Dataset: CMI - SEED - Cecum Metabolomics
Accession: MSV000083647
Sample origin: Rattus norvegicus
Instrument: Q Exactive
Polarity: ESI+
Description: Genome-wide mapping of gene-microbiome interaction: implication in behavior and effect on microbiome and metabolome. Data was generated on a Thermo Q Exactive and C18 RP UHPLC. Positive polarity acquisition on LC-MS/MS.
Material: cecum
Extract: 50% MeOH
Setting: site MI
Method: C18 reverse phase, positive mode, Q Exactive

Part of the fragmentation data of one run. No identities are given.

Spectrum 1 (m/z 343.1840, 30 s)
> 70.0653 <15>
> 72.0810 <10>
> 74.0202 <6>
> 84.0809 <12>
> 124.8341 <7>
> 183.1473 <6>
> 331.6592 <7>
> 343.1850 <100>

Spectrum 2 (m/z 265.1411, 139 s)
> 65.8947 <4>
> 91.0500 <4>
> 204.1387 <9>
> 265.1404 <100>

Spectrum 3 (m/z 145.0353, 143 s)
> 62.9294 <2>
> 84.9597 <5>
> 97.0076 <8>
> 104.0085 <2>
> 121.9661 <13>
> 122.0191 <100>
> 128.0491 <4>

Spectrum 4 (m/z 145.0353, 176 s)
> 62.9294 <4>
> 78.9973 <3>
> 84.9598 <5>
> 97.0075 <10>
> 103.9554 <3>
> 104.0086 <3>
> 121.9660 <18>
> 122.0191 <100>
> 123.0225 <2>

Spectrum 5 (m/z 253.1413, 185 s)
> 68.0019 <2>
> 117.9616 <2>
> 206.1539 <11>
> 234.1497 <12>
> 235.1516 <5>
> 253.1408 <100>

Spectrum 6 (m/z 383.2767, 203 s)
> 62.2999 <4>
> 75.7465 <6>
> 119.2844 <6>
> 188.3477 <7>
> 196.6003 <7>
> 252.6030 <6>
> 274.1739 <6>
> 383.2779 <100>

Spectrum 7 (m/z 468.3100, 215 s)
> 53.8995 <3>
> 95.0604 <4>
> 106.8985 <3>
> 110.0711 <65>
> 129.0563 <3>
> 143.8643 <4>
> 156.0768 <100>
> 313.1528 <4>
> 468.3069 <36>

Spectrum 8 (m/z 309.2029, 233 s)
> 67.0544 <3>
> 160.8535 <4>
> 263.0826 <34>
> 264.0850 <4>
> 281.0934 <7>
> 282.8040 <4>
> 309.2032 <100>

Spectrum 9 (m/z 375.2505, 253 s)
> 51.9699 <5>
> 76.9813 <6>
> 273.9165 <6>
> 320.0765 <7>
> 375.2509 <100>

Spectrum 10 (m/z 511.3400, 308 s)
> 119.0199 <3>
> 335.2292 <4>
> 430.4992 <4>
> 430.7710 <4>
> 432.1684 <4>
> 440.8671 <4>
> 467.3504 <19>
> 511.3447 <100>

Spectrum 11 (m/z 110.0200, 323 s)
> 67.0545 <11>
> 72.9373 <6>
> 77.9988 <7>
> 81.0700 <3>
> 87.0040 <100>
> 90.9479 <3>
> 96.0092 <12>

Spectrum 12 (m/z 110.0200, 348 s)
> 67.0545 <13>
> 72.9372 <6>
> 77.9989 <7>
> 81.0700 <5>
> 87.0040 <100>
> 90.9477 <3>
> 96.0092 <11>

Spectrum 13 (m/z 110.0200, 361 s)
> 67.0545 <6>
> 72.9373 <6>
> 77.9988 <8>
> 86.0066 <2>
> 87.0040 <100>
> 90.9476 <3>
> 96.0093 <11>

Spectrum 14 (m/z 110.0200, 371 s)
> 67.0544 <5>
> 72.9373 <8>
> 77.9989 <8>
> 81.0700 <3>
> 87.0040 <100>
> 90.9478 <5>
> 96.0090 <12>

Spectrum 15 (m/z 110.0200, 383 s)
> 67.0545 <13>
> 72.9374 <4>
> 77.9987 <10>
> 81.0699 <4>
> 87.0040 <100>
> 90.9476 <3>
> 96.0091 <14>

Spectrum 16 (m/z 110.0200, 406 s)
> 67.0546 <9>
> 72.9373 <5>
> 77.9988 <8>
> 81.0699 <3>
> 87.0040 <100>
> 90.9475 <4>
> 96.0093 <11>

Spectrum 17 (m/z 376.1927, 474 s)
> 333.1510 <20>
> 335.1665 <100>
> 336.1701 <19>

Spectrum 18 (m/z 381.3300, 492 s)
> 54.5365 <5>
> 87.3349 <6>
> 90.7293 <7>
> 107.6949 <8>
> 122.8003 <6>
> 145.0428 <13>
> 160.7901 <8>
> 190.5486 <7>
> 215.8765 <6>
> 296.4893 <7>
> 381.3291 <100>

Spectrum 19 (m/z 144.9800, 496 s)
> 62.9294 <20>
> 103.9555 <13>
> 121.9660 <100>
> 144.9820 <3>

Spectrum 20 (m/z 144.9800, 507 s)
> 62.9294 <21>
> 103.9554 <13>
> 121.9660 <100>
> 144.9819 <3>

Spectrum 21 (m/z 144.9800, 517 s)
> 62.9294 <19>
> 103.9554 <14>
> 121.9659 <100>
> 144.9819 <3>

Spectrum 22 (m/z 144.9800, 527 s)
> 62.9294 <20>
> 103.9555 <14>
> 121.9660 <100>
> 144.9820 <4>

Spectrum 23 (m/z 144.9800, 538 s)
> 62.9293 <20>
> 103.9554 <14>
> 121.9659 <100>
> 144.9819 <3>

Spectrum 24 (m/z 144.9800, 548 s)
> 62.9294 <20>
> 103.9554 <13>
> 121.9660 <100>
> 144.9820 <4>

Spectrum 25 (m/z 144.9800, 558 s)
> 62.9294 <20>
> 103.9554 <12>
> 121.9660 <100>
> 144.9819 <3>

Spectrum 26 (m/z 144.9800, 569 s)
> 62.9293 <20>
> 103.9554 <12>
> 121.9660 <100>
> 144.9818 <3>

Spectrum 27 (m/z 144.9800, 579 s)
> 62.9294 <18>
> 103.9554 <11>
> 120.9647 <2>
> 121.9660 <100>
> 144.9818 <4>

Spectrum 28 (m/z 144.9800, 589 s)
> 62.9294 <17>
> 103.9554 <13>
> 120.9653 <3>
> 121.9660 <100>
> 144.9822 <3>

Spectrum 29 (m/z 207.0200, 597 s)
> 115.9639 <100>
> 116.9715 <2>
> 133.9745 <30>
> 165.9908 <5>
> 184.0012 <15>

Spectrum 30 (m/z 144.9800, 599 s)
> 62.9294 <20>
> 103.9554 <15>
> 121.9660 <100>
> 144.9821 <3>

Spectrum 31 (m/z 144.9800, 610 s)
> 62.9294 <18>
> 103.9555 <10>
> 121.9660 <100>
> 144.9816 <3>

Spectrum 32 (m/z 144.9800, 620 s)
> 62.9294 <19>
> 103.9554 <11>
> 121.9660 <100>
> 144.9819 <3>

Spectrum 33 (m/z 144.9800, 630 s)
> 62.9294 <19>
> 103.9554 <11>
> 121.9660 <100>
> 144.9819 <4>

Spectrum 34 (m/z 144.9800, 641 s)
> 62.9293 <18>
> 103.9554 <12>
> 121.9659 <100>
> 144.9819 <4>

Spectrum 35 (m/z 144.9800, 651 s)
> 62.9294 <20>
> 103.9554 <12>
> 121.9660 <100>
> 144.9820 <3>

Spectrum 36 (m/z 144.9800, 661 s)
> 62.9293 <19>
> 103.9553 <13>
> 121.9659 <100>
> 144.9818 <3>

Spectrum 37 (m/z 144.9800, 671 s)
> 62.9293 <21>
> 103.9554 <12>
> 121.9659 <100>
> 144.9819 <3>

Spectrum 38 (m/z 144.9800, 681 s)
> 62.9294 <20>
> 103.9554 <12>
> 121.9660 <100>
> 144.9819 <3>

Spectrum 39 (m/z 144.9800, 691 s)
> 62.9294 <20>
> 103.9554 <13>
> 121.9660 <100>
> 144.9820 <3>

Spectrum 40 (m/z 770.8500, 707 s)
> 90.9765 <62>
> 158.9640 <65>
> 226.9512 <100>
> 289.8665 <2>
> 294.9371 <8>
> 362.9268 <15>
> 420.7282 <2>
> 749.8419 <3>

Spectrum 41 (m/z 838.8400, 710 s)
> 84.0132 <3>
> 90.9767 <38>
> 158.9641 <64>
> 173.9165 <4>
> 192.9395 <3>
> 226.9515 <100>
> 243.2798 <4>
> 362.9261 <20>
> 538.0285 <3>
> 538.9321 <4>
> 540.6747 <4>
> 837.0989 <4>
